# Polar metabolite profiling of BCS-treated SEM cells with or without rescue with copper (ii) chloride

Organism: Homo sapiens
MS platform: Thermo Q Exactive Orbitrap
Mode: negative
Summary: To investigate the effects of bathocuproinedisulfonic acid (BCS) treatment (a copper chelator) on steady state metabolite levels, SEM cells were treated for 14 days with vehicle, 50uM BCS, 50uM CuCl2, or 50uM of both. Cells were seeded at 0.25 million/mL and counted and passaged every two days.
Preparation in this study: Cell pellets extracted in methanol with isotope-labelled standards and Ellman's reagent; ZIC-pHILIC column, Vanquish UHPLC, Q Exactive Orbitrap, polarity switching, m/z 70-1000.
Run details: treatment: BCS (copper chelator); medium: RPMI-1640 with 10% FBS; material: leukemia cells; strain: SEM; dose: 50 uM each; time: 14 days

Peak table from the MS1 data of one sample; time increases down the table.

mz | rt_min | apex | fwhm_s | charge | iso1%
133.087 | 2.18 | 1.0e5 | 12 | - | -
343.119 | 2.20 | 1.2e5 | 18 | - | -
178.009 | 2.21 | 1.1e6 | 7 | - | -
182.038 | 2.21 | 9.7e5 | 9 | - | -
295.898 | 2.21 | 9.1e5 | 9 | 1 | 8
413.064 | 2.21 | 6.4e5 | 7 | 1 | 21
448.307 | 2.21 | 5.0e5 | 7 | 1 | 23
356.027 | 2.21 | 3.5e5 | 7 | 1 | 7
184.017 | 2.21 | 3.2e5 | 9 | - | -
184.035 | 2.21 | 3.2e5 | 9 | - | -
251.997 | 2.21 | 2.8e5 | 6 | - | -
275.165 | 2.21 | 2.7e5 | 8 | 1 | 25
150.015 | 2.21 | 2.2e5 | 6 | - | -
236.105 | 2.21 | 2.1e5 | 24 | - | -
261.149 | 2.21 | 1.9e5 | 42 | - | -
349.992 | 2.21 | 1.7e5 | 9 | - | -
182.010 | 2.21 | 1.7e5 | 78 | - | -
233.039 | 2.21 | 1.6e5 | 9 | - | -
235.061 | 2.21 | 1.6e5 | 7 | - | -
438.992 | 2.21 | 1.4e5 | 11 | - | -
521.993 | 2.21 | 1.3e5 | 9 | - | -
369.074 | 2.21 | 1.2e5 | 6 | - | -
213.113 | 2.21 | 1.2e5 | 15 | - | -
213.077 | 2.21 | 1.1e5 | 12 | - | -
153.020 | 2.21 | 1.1e5 | 13 | - | -
693.260 | 2.21 | 1.1e5 | 13 | - | -
103.040 | 2.21 | 1.1e5 | 13 | - | -
327.125 | 2.21 | 1.1e5 | 16 | - | -
261.946 | 2.21 | 1.0e5 | 9 | - | -
261.492 | 2.21 | 9.9e4 | 6 | - | -
312.055 | 2.22 | 1.4e6 | 9 | - | -
297.062 | 2.22 | 8.3e5 | 6 | 1 | 16
322.073 | 2.22 | 2.6e5 | 7 | 1 | 26
517.989 | 2.22 | 2.1e5 | 10 | 1 | 19
336.227 | 2.22 | 1.1e5 | 10 | - | -
366.063 | 2.23 | 3.6e5 | 6 | - | -
177.056 | 2.23 | 3.5e5 | 12 | - | -
159.103 | 2.23 | 3.3e5 | 12 | - | -
127.076 | 2.23 | 2.7e5 | 18 | - | -
376.149 | 2.23 | 2.4e5 | 9 | - | -
